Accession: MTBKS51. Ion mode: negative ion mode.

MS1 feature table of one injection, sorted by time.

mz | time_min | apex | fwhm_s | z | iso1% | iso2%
202.862 | 17.57 | 1.5e1 | 3 | - | - | -
815.473 | 17.57 | 1.4e1 | 4 | - | - | -
889.617 | 17.57 | 8.2e0 | 4 | - | - | -
715.180 | 17.57 | 8.1e0 | 5 | - | - | -
760.624 | 17.58 | 7.1e0 | 3 | - | - | -
655.395 | 17.58 | 6.7e0 | 2 | - | - | -
885.650 | 17.59 | 2.4e1 | 10 | - | - | -
671.479 | 17.59 | 1.7e1 | 6 | - | - | -
312.732 | 17.60 | 3.4e1 | 3 | - | - | -
102.935 | 17.60 | 1.7e1 | 4 | - | - | -
692.506 | 17.61 | 1.7e1 | 5 | - | - | -
203.866 | 17.61 | 1.6e1 | 4 | - | - | -
473.246 | 17.62 | 2.2e1 | 4 | - | - | -
127.893 | 17.62 | 1.3e1 | 3 | - | - | -
139.937 | 17.62 | 8.1e0 | 5 | - | - | -
530.416 | 17.63 | 1.4e1 | 6 | - | - | -
221.801 | 17.64 | 2.6e1 | 4 | - | - | -
145.922 | 17.64 | 1.2e1 | 5 | - | - | -
338.760 | 17.64 | 9.1e0 | 5 | - | - | -
701.453 | 17.64 | 8.2e0 | 3 | - | - | -
529.419 | 17.65 | 3.1e1 | 4 | - | - | -
136.856 | 17.65 | 1.7e1 | 3 | - | - | -
486.285 | 17.65 | 1.6e1 | 4 | - | - | -
312.835 | 17.65 | 1.1e1 | 7 | - | - | -
901.652 | 17.66 | 1.4e1 | 6 | 1 | 79 | -
201.852 | 17.67 | 2.4e1 | 5 | - | - | -
753.501 | 17.67 | 1.2e1 | 3 | - | - | -
479.329 | 17.68 | 2.4e1 | 8 | - | - | -
529.428 | 17.68 | 2.1e1 | 4 | - | - | -
118.921 | 17.68 | 1.4e1 | 3 | - | - | -
407.271 | 17.69 | 2.2e1 | 10 | - | - | -
437.330 | 17.69 | 1.5e1 | 3 | - | - | -
125.926 | 17.70 | 2.9e1 | 7 | - | - | -
916.625 | 17.70 | 1.5e1 | 4 | - | - | -
197.852 | 17.70 | 1.3e1 | 8 | - | - | -
719.460 | 17.71 | 3.6e1 | 5 | - | - | -
695.521 | 17.71 | 2.2e1 | 5 | - | - | -
225.792 | 17.71 | 1.4e1 | 3 | - | - | -
452.353 | 17.72 | 1.5e1 | 4 | - | - | -
238.838 | 17.72 | 1.2e1 | 4 | - | - | -
263.165 | 17.72 | 2.7e1 | 7 | - | - | -
527.398 | 17.72 | 5.1e0 | 3 | - | - | -
132.989 | 17.73 | 1.1e1 | 5 | - | - | -
749.464 | 17.73 | 1.1e1 | 6 | - | - | -
135.891 | 17.74 | 3.3e1 | 7 | - | - | -
214.829 | 17.74 | 2.5e1 | 4 | - | - | -
118.899 | 17.74 | 2.3e1 | 8 | - | - | -
681.528 | 17.74 | 1.5e1 | 5 | - | - | -
1119.800 | 17.75 | 8.1e0 | 5 | - | - | -
613.413 | 17.76 | 2.6e1 | 7 | - | - | -
466.329 | 17.76 | 1.6e1 | 4 | - | - | -
139.943 | 17.76 | 1.1e1 | 6 | - | - | -
683.485 | 17.77 | 3.5e1 | 3 | - | - | -
684.499 | 17.77 | 1.9e1 | 4 | - | - | -
926.203 | 17.77 | 1.6e1 | 5 | - | - | -
292.778 | 17.77 | 7.1e0 | 4 | - | - | -
572.425 | 17.78 | 2.0e1 | 7 | - | - | -
425.099 | 17.78 | 1.1e1 | 4 | - | - | -
479.401 | 17.79 | 9.1e0 | 4 | - | - | -
165.840 | 17.88 | 2.6e1 | 6 | - | - | -
118.899 | 17.88 | 2.4e1 | 3 | - | - | -
334.695 | 17.88 | 2.4e1 | 3 | - | - | -
143.862 | 17.89 | 3.6e1 | 4 | - | - | -
122.895 | 17.89 | 2.9e1 | 7 | - | - | -
129.867 | 17.90 | 3.4e1 | 6 | - | - | -
529.669 | 17.90 | 2.5e1 | 7 | - | - | -
192.835 | 17.90 | 2.0e1 | 3 | - | - | -
189.860 | 17.90 | 1.2e1 | 3 | - | - | -
103.919 | 17.91 | 3.3e1 | 13 | - | - | -
634.584 | 17.91 | 2.3e1 | 5 | - | - | -
449.716 | 17.92 | 1.8e1 | 3 | - | - | -
252.829 | 17.93 | 3.0e1 | 7 | - | - | -
368.756 | 17.93 | 2.2e1 | 4 | - | - | -
138.904 | 17.94 | 2.6e1 | 4 | - | - | -
369.746 | 17.94 | 1.7e1 | 4 | - | - | -
268.819 | 17.94 | 1.2e1 | 4 | - | - | -
414.742 | 17.94 | 3.5e1 | 3 | - | - | -
435.717 | 17.94 | 2.9e1 | 5 | - | - | -
486.684 | 17.94 | 2.6e1 | 7 | - | - | -
377.785 | 17.94 | 2.0e1 | 9 | - | - | -
556.676 | 17.94 | 1.9e1 | 4 | - | - | -
425.686 | 17.94 | 1.4e1 | 5 | - | - | -
533.704 | 17.95 | 3.6e1 | 6 | - | - | -
324.762 | 17.95 | 3.5e1 | 5 | - | - | -
638.638 | 17.95 | 2.9e1 | 6 | - | - | -
180.857 | 17.95 | 2.6e1 | 4 | - | - | -
578.689 | 17.95 | 1.9e1 | 3 | - | - | -
497.697 | 17.95 | 1.8e1 | 4 | - | - | -
467.761 | 17.96 | 2.9e1 | 4 | - | - | -
648.632 | 17.96 | 2.6e1 | 3 | - | - | -
117.931 | 17.96 | 2.5e1 | 8 | - | - | -
375.780 | 17.96 | 1.6e1 | 6 | - | - | -
537.698 | 17.97 | 3.9e1 | 3 | - | - | -
767.542 | 17.97 | 1.5e1 | 5 | - | - | -
190.872 | 17.98 | 2.5e1 | 5 | - | - | -
605.664 | 17.98 | 2.4e1 | 9 | - | - | -
755.569 | 17.98 | 2.3e1 | 5 | - | - | -
802.542 | 17.98 | 1.7e1 | 5 | - | - | -
456.742 | 17.98 | 1.3e1 | 5 | - | - | -
424.781 | 17.99 | 4.0e1 | 3 | - | - | -
642.624 | 17.99 | 3.1e1 | 12 | - | - | -
130.886 | 17.99 | 2.3e1 | 3 | - | - | -
677.601 | 17.99 | 2.1e1 | 5 | - | - | -
376.791 | 17.99 | 2.0e1 | 4 | - | - | -
255.824 | 17.99 | 1.7e1 | 4 | - | - | -
807.523 | 17.99 | 1.4e1 | 6 | - | - | -
134.868 | 18.00 | 3.0e1 | 5 | - | - | -
129.878 | 18.00 | 3.0e1 | 7 | - | - | -
658.624 | 18.00 | 2.7e1 | 3 | - | - | -
757.567 | 18.00 | 2.2e1 | 5 | - | - | -
332.794 | 18.00 | 2.1e1 | 4 | - | - | -
290.802 | 18.00 | 1.7e1 | 7 | - | - | -
101.940 | 18.00 | 1.6e1 | 4 | - | - | -
833.513 | 18.00 | 1.6e1 | 5 | - | - | -
778.556 | 18.00 | 1.4e1 | 4 | - | - | -
114.944 | 18.00 | 9.9e0 | 4 | - | - | -
609.648 | 18.00 | 3.8e1 | 7 | - | - | -
480.715 | 18.00 | 3.3e1 | 4 | - | - | -
759.541 | 18.00 | 2.8e1 | 4 | - | - | -
305.854 | 18.00 | 2.2e1 | 5 | - | - | -
274.862 | 18.00 | 2.1e1 | 3 | - | - | -
353.841 | 18.00 | 1.8e1 | 7 | - | - | -
498.681 | 18.00 | 1.7e1 | 4 | - | - | -
644.614 | 18.01 | 2.7e1 | 3 | - | - | -
613.687 | 18.01 | 2.1e1 | 4 | - | - | -
685.622 | 18.01 | 2.0e1 | 5 | - | - | -
584.676 | 18.01 | 1.8e1 | 5 | - | - | -
626.617 | 18.01 | 1.8e1 | 4 | - | - | -
289.792 | 18.01 | 1.7e1 | 3 | - | - | -
461.772 | 18.01 | 1.5e1 | 3 | - | - | -
496.702 | 18.02 | 2.9e1 | 4 | - | - | -
264.864 | 18.02 | 1.9e1 | 6 | - | - | -
100.934 | 18.02 | 1.9e1 | 4 | - | - | -
136.868 | 18.02 | 1.7e1 | 5 | - | - | -
335.788 | 18.04 | 2.6e1 | 4 | - | - | -
683.642 | 18.04 | 2.1e1 | 5 | - | - | -
658.635 | 18.05 | 3.2e1 | 6 | - | - | -
718.620 | 18.05 | 2.2e1 | 5 | - | - | -
582.700 | 18.05 | 1.9e1 | 3 | - | - | -
860.480 | 18.05 | 1.4e1 | 5 | - | - | -
556.709 | 18.05 | 1.3e1 | 5 | - | - | -
363.772 | 18.05 | 2.5e1 | 4 | - | - | -
560.669 | 18.05 | 2.4e1 | 3 | - | - | -
278.843 | 18.05 | 2.0e1 | 4 | - | - | -
640.637 | 18.05 | 1.7e1 | 6 | - | - | -
481.715 | 18.05 | 1.3e1 | 4 | - | - | -
876.489 | 18.05 | 1.1e1 | 3 | - | - | -
364.793 | 18.06 | 3.5e1 | 5 | - | - | -
580.676 | 18.06 | 2.1e1 | 4 | - | - | -
531.687 | 18.06 | 2.1e1 | 4 | - | - | -
336.780 | 18.07 | 2.2e1 | 3 | - | - | -
130.888 | 18.07 | 1.8e1 | 4 | - | - | -
804.526 | 18.07 | 1.7e1 | 6 | - | - | -
186.874 | 18.07 | 1.5e1 | 7 | - | - | -
675.607 | 18.07 | 1.2e1 | 4 | - | - | -
230.860 | 18.09 | 8.1e0 | 3 | - | - | -
671.633 | 18.10 | 3.0e1 | 4 | - | - | -
459.732 | 18.10 | 1.6e1 | 4 | - | - | -
129.880 | 18.10 | 1.4e1 | 2 | - | - | -
496.709 | 18.11 | 2.7e1 | 4 | - | - | -
479.719 | 18.11 | 8.1e0 | 6 | - | - | -
623.641 | 18.11 | 7.1e0 | 4 | - | - | -
459.744 | 18.12 | 1.7e1 | 4 | - | - | -
253.831 | 18.12 | 1.7e1 | 3 | - | - | -
539.696 | 18.12 | 1.1e1 | 6 | - | - | -
162.928 | 18.12 | 1.0e1 | 4 | - | - | -
743.575 | 18.12 | 8.8e0 | 7 | - | - | -
364.792 | 18.13 | 2.6e1 | 5 | - | - | -
135.899 | 18.13 | 7.1e0 | 5 | - | - | -
683.636 | 18.14 | 1.5e1 | 4 | - | - | -
335.782 | 18.14 | 1.4e1 | 4 | - | - | -
305.859 | 18.14 | 1.1e1 | 6 | - | - | -
451.780 | 18.15 | 1.4e1 | 5 | - | - | -
255.842 | 18.15 | 8.1e0 | 3 | - | - | -
129.933 | 18.15 | 4.1e0 | 4 | - | - | -
134.984 | 18.16 | 1.2e1 | 5 | - | - | -
757.562 | 18.16 | 1.2e1 | 4 | - | - | -
150.907 | 18.16 | 8.1e0 | 5 | - | - | -
484.729 | 18.16 | 7.1e0 | 4 | - | - | -
132.869 | 18.16 | 7.1e0 | 3 | - | - | -
469.773 | 18.16 | 2.8e1 | 3 | - | - | -
103.918 | 18.16 | 2.1e1 | 7 | - | - | -
496.699 | 18.16 | 1.6e1 | 4 | - | - | -
673.640 | 18.16 | 1.4e1 | 4 | - | - | -
134.867 | 18.16 | 6.7e0 | 6 | - | - | -
773.597 | 18.16 | 6.1e0 | 3 | - | - | -
152.896 | 18.17 | 2.5e1 | 9 | - | - | -
319.800 | 18.17 | 9.1e0 | 3 | - | - | -
540.665 | 18.17 | 9.1e0 | 6 | - | - | -
230.874 | 18.17 | 7.1e0 | 5 | - | - | -
570.707 | 18.19 | 3.6e1 | 4 | - | - | -
525.692 | 18.19 | 2.6e1 | 5 | - | - | -
206.974 | 18.19 | 1.4e1 | 3 | - | - | -
538.714 | 18.19 | 1.2e1 | 3 | - | - | -
183.014 | 18.20 | 1.5e1 | 5 | - | - | -
134.859 | 18.20 | 4.1e0 | 6 | - | - | -
621.648 | 18.21 | 8.1e0 | 5 | - | - | -
478.722 | 18.22 | 8.7e0 | 6 | - | - | -
162.976 | 18.22 | 8.1e0 | 5 | - | - | -
192.910 | 18.22 | 5.1e0 | 4 | - | - | -
152.893 | 18.23 | 2.7e1 | 12 | - | - | -
156.891 | 18.23 | 5.1e0 | 3 | - | - | -
369.762 | 18.24 | 7.1e0 | 4 | - | - | -
147.937 | 18.24 | 6.1e0 | 6 | - | - | -
162.987 | 18.25 | 8.1e0 | 5 | - | - | -
346.779 | 18.25 | 5.1e0 | 5 | - | - | -
675.579 | 18.25 | 5.1e0 | 4 | - | - | -
679.592 | 18.25 | 5.1e0 | 5 | - | - | -
804.539 | 18.25 | 4.1e0 | 5 | - | - | -
289.776 | 18.25 | 3.0e0 | 4 | - | - | -
218.863 | 18.26 | 3.3e1 | 7 | - | - | -
150.911 | 18.26 | 1.2e1 | 9 | - | - | -
190.873 | 18.26 | 1.1e1 | 5 | - | - | -
105.937 | 18.26 | 1.0e1 | 12 | - | - | -
624.614 | 18.26 | 4.1e0 | 5 | - | - | -
303.854 | 18.27 | 8.1e0 | 7 | - | - | -
552.717 | 18.27 | 5.1e0 | 5 | - | - | -
116.927 | 18.27 | 1.7e1 | 12 | - | - | -
424.778 | 18.28 | 2.0e1 | 6 | - | - | -
304.852 | 18.28 | 3.6e0 | 3 | - | - | -
289.776 | 18.28 | 3.0e0 | 4 | - | - | -
570.690 | 18.29 | 2.4e1 | 3 | - | - | -
480.711 | 18.29 | 1.4e1 | 7 | - | - | -
615.678 | 18.29 | 1.1e1 | 4 | - | - | -
599.684 | 18.29 | 9.1e0 | 5 | - | - | -
658.630 | 18.29 | 6.1e0 | 6 | - | - | -
115.921 | 18.29 | 5.1e0 | 3 | - | - | -
290.799 | 18.30 | 8.1e0 | 6 | - | - | -
411.750 | 18.30 | 4.1e0 | 3 | - | - | -
182.897 | 18.30 | 4.1e0 | 8 | - | - | -
408.785 | 18.31 | 1.3e1 | 4 | - | - | -
100.933 | 18.31 | 9.6e0 | 7 | - | - | -
250.831 | 18.31 | 6.1e0 | 4 | - | - | -
118.989 | 18.32 | 8.1e0 | 6 | - | - | -
183.012 | 18.32 | 1.8e1 | 15 | - | - | -
134.989 | 18.32 | 1.0e1 | 6 | - | - | -
707.621 | 18.32 | 2.0e0 | 4 | - | - | -
174.874 | 18.33 | 2.5e1 | 7 | - | - | -
162.890 | 18.33 | 1.7e1 | 6 | - | - | -
467.776 | 18.34 | 9.1e0 | 4 | - | - | -
352.847 | 18.35 | 2.3e1 | 5 | - | - | -
136.907 | 18.35 | 1.0e1 | 4 | - | - | -
335.781 | 18.35 | 8.1e0 | 6 | - | - | -
431.778 | 18.35 | 3.9e0 | 5 | - | - | -
420.778 | 18.36 | 1.1e1 | 5 | - | - | -
496.699 | 18.36 | 8.1e0 | 5 | - | - | -
456.755 | 18.36 | 6.1e0 | 5 | - | - | -
147.939 | 18.36 | 5.1e0 | 3 | - | - | -
103.914 | 18.37 | 1.3e1 | 4 | - | - | -
115.924 | 18.37 | 4.1e0 | 3 | - | - | -
134.982 | 18.38 | 1.0e1 | 12 | - | - | -
217.862 | 18.38 | 2.7e1 | 4 | - | - | -
570.707 | 18.38 | 1.3e1 | 5 | - | - | -
379.771 | 18.39 | 1.7e1 | 5 | - | - | -
103.924 | 18.39 | 1.0e1 | 4 | - | - | -
105.935 | 18.39 | 1.0e1 | 10 | - | - | -
274.853 | 18.39 | 5.1e0 | 5 | - | - | -
488.740 | 18.39 | 3.0e0 | 4 | - | - | -
177.860 | 18.39 | 3.0e0 | 4 | - | - | -
465.767 | 18.40 | 6.1e0 | 4 | - | - | -
117.938 | 18.40 | 4.2e0 | 5 | - | - | -
213.871 | 18.40 | 3.0e0 | 5 | - | - | -
138.015 | 18.41 | 3.0e0 | 5 | - | - | -
641.656 | 18.42 | 2.0e0 | 4 | - | - | -
262.855 | 18.43 | 2.8e1 | 12 | - | - | -
364.798 | 18.43 | 1.6e1 | 4 | - | - | -
453.780 | 18.43 | 1.4e1 | 8 | - | - | -
165.895 | 18.43 | 5.1e0 | 5 | - | - | -
161.866 | 18.43 | 4.4e0 | 5 | - | - | -
502.729 | 18.43 | 3.0e0 | 4 | - | - | -
245.798 | 18.43 | 3.0e0 | 6 | - | - | -
464.794 | 18.43 | 2.0e0 | 6 | - | - | -
174.959 | 18.43 | 2.0e0 | 3 | - | - | -
145.926 | 18.43 | 1.4e1 | 5 | - | - | -
599.734 | 18.43 | 3.0e0 | 4 | - | - | -
306.841 | 18.43 | 2.0e0 | 5 | - | - | -
218.862 | 18.44 | 2.6e1 | 5 | - | - | -
206.970 | 18.44 | 1.8e1 | 6 | - | - | -
161.893 | 18.44 | 6.1e0 | 3 | - | - | -
752.560 | 18.44 | 3.0e0 | 3 | - | - | -
539.738 | 18.44 | 2.4e0 | 3 | - | - | -
118.991 | 18.45 | 8.1e0 | 8 | - | - | -
114.945 | 18.45 | 4.1e0 | 7 | - | - | -
150.912 | 18.46 | 1.1e1 | 5 | - | - | -
151.919 | 18.46 | 5.1e0 | 5 | - | - | -
421.784 | 18.46 | 4.1e0 | 3 | - | - | -
300.864 | 18.46 | 2.0e0 | 4 | - | - | -
674.634 | 18.46 | 2.0e0 | 4 | - | - | -
152.893 | 18.47 | 1.7e1 | 8 | - | - | -
160.892 | 18.47 | 1.0e1 | 4 | - | - | -
375.785 | 18.47 | 5.1e0 | 4 | - | - | -
353.855 | 18.47 | 4.1e0 | 3 | - | - | -
178.975 | 18.48 | 2.0e1 | 7 | - | - | -
162.893 | 18.48 | 1.1e1 | 5 | - | - | -
348.824 | 18.48 | 3.0e0 | 4 | - | - | -
570.691 | 18.49 | 1.3e1 | 4 | - | - | -
533.727 | 18.49 | 5.1e0 | 7 | - | - | -
333.788 | 18.49 | 3.0e0 | 5 | - | - | -
146.935 | 18.49 | 3.3e1 | 4 | - | - | -
352.845 | 18.49 | 2.0e1 | 7 | - | - | -
335.788 | 18.49 | 7.1e0 | 4 | - | - | -
703.610 | 18.49 | 4.0e0 | 3 | - | - | -
502.730 | 18.49 | 3.0e0 | 2 | - | - | -
100.932 | 18.50 | 6.8e0 | 5 | - | - | -
234.907 | 18.50 | 6.1e0 | 4 | - | - | -
175.874 | 18.50 | 4.1e0 | 5 | - | - | -
404.823 | 18.50 | 2.0e0 | 5 | - | - | -
424.762 | 18.51 | 9.1e0 | 4 | - | - | -
330.780 | 18.51 | 3.0e0 | 6 | - | - | -
351.770 | 18.51 | 3.0e0 | 5 | - | - | -
216.815 | 18.51 | 3.0e0 | 4 | - | - | -
152.899 | 18.53 | 2.0e1 | 8 | - | - | -
116.923 | 18.53 | 9.9e0 | 3 | - | - | -
333.788 | 18.53 | 3.0e0 | 5 | - | - | -
665.033 | 18.53 | 3.0e0 | 3 | - | - | -
146.937 | 18.54 | 3.4e1 | 11 | - | - | -
105.932 | 18.54 | 8.1e0 | 6 | - | - | -
180.895 | 18.54 | 7.8e0 | 2 | - | - | -
504.708 | 18.54 | 5.1e0 | 2 | - | - | -
231.816 | 18.54 | 2.0e0 | 4 | - | - | -
113.946 | 18.54 | 2.0e0 | 4 | - | - | -
639.633 | 18.55 | 2.0e0 | 4 | - | - | -
190.923 | 18.56 | 4.0e1 | 19 | - | - | -
435.726 | 18.56 | 5.1e0 | 4 | - | - | -
118.939 | 18.56 | 4.1e0 | 3 | - | - | -
130.886 | 18.57 | 5.1e0 | 3 | - | - | -
234.852 | 18.57 | 3.8e0 | 4 | - | - | -
262.846 | 18.59 | 2.0e1 | 5 | - | - | -
101.943 | 18.59 | 7.1e0 | 7 | - | - | -
307.850 | 18.60 | 2.0e1 | 6 | - | - | -
576.675 | 18.60 | 3.0e0 | 6 | - | - | -
542.705 | 18.60 | 2.0e0 | 5 | - | - | -
174.879 | 18.60 | 1.6e1 | 6 | - | - | -
457.782 | 18.60 | 5.1e0 | 6 | - | - | -
128.929 | 18.60 | 3.0e0 | 5 | - | - | -
429.810 | 18.62 | 5.1e0 | 3 | - | - | -
100.952 | 18.63 | 8.2e0 | 4 | - | - | -
145.877 | 18.63 | 3.0e0 | 5 | - | - | -
205.914 | 18.64 | 2.0e0 | 8 | - | - | -
263.863 | 18.65 | 2.4e1 | 7 | - | - | -
156.891 | 18.65 | 1.1e1 | 4 | - | - | -
424.773 | 18.65 | 9.6e0 | 4 | - | - | -
387.816 | 18.65 | 3.0e0 | 4 | - | - | -
318.803 | 18.65 | 2.0e0 | 4 | - | - | -
129.876 | 18.65 | 5.1e0 | 2 | - | - | -
788.585 | 18.66 | 3.0e0 | 5 | - | - | -
142.950 | 18.66 | 3.0e0 | 5 | - | - | -
173.866 | 18.67 | 2.4e1 | 4 | - | - | -
541.715 | 18.68 | 5.1e0 | 5 | - | - | -
205.914 | 18.68 | 2.0e0 | 8 | - | - | -
470.778 | 18.69 | 4.1e0 | 4 | - | - | -
326.835 | 18.69 | 3.0e0 | 5 | - | - | -
218.860 | 18.70 | 1.7e1 | 5 | - | - | -
130.885 | 18.70 | 3.0e0 | 9 | - | - | -
188.933 | 18.71 | 2.0e0 | 3 | - | - | -
136.862 | 18.71 | 2.0e0 | 5 | - | - | -
308.857 | 18.71 | 2.0e0 | 5 | - | - | -
229.013 | 18.72 | 7.7e0 | 3 | - | - | -
105.929 | 18.72 | 5.1e0 | 4 | - | - | -
347.784 | 18.72 | 4.1e0 | 5 | - | - | -
173.870 | 18.74 | 2.7e1 | 2 | - | - | -
159.892 | 18.74 | 9.1e0 | 4 | - | - | -
152.897 | 18.74 | 7.1e0 | 5 | - | - | -
172.854 | 18.74 | 4.1e0 | 4 | - | - | -
103.952 | 18.74 | 3.0e0 | 5 | - | - | -
640.639 | 18.74 | 2.0e0 | 4 | - | - | -
606.705 | 18.74 | 2.0e0 | 4 | - | - | -
219.869 | 18.75 | 4.1e0 | 5 | - | - | -
457.771 | 18.76 | 6.1e0 | 4 | - | - | -
100.948 | 18.76 | 4.9e0 | 6 | - | - | -
658.647 | 18.76 | 2.0e0 | 4 | - | - | -
183.012 | 18.76 | 1.7e1 | 8 | - | - | -
174.874 | 18.76 | 1.4e1 | 4 | - | - | -
164.891 | 18.76 | 9.1e0 | 6 | - | - | -
261.861 | 18.76 | 4.1e0 | 4 | - | - | -
116.927 | 18.77 | 1.4e1 | 26 | - | - | -
118.988 | 18.77 | 1.0e1 | 6 | - | - | -
180.850 | 18.77 | 3.5e0 | 5 | - | - | -
172.876 | 18.77 | 3.0e0 | 4 | - | - | -
146.938 | 18.78 | 2.7e1 | 6 | - | - | -
145.928 | 18.78 | 1.2e1 | 3 | - | - | -
162.891 | 18.78 | 1.1e1 | 5 | - | - | -
100.929 | 18.78 | 4.2e0 | 4 | - | - | -
134.856 | 18.78 | 3.0e0 | 5 | - | - | -
214.829 | 18.78 | 3.0e0 | 5 | - | - | -
103.921 | 18.79 | 1.2e1 | 7 | - | - | -
162.893 | 18.82 | 1.9e1 | 9 | - | - | -
570.697 | 18.82 | 6.1e0 | 3 | - | - | -
217.860 | 18.83 | 1.6e1 | 7 | - | - | -
336.798 | 18.83 | 4.1e0 | 4 | - | - | -
128.924 | 18.85 | 4.1e0 | 3 | - | - | -
456.768 | 18.85 | 4.1e0 | 3 | - | - | -
192.914 | 18.85 | 2.0e0 | 3 | - | - | -
183.012 | 18.86 | 1.9e1 | 9 | - | - | -
347.787 | 18.86 | 4.1e0 | 4 | - | - | -
582.679 | 18.87 | 5.1e0 | 3 | - | - | -
234.905 | 18.87 | 5.1e0 | 3 | - | - | -
210.957 | 18.87 | 5.1e0 | 4 | - | - | -
115.920 | 18.87 | 4.1e0 | 2 | - | - | -
100.932 | 18.87 | 3.2e0 | 3 | - | - | -
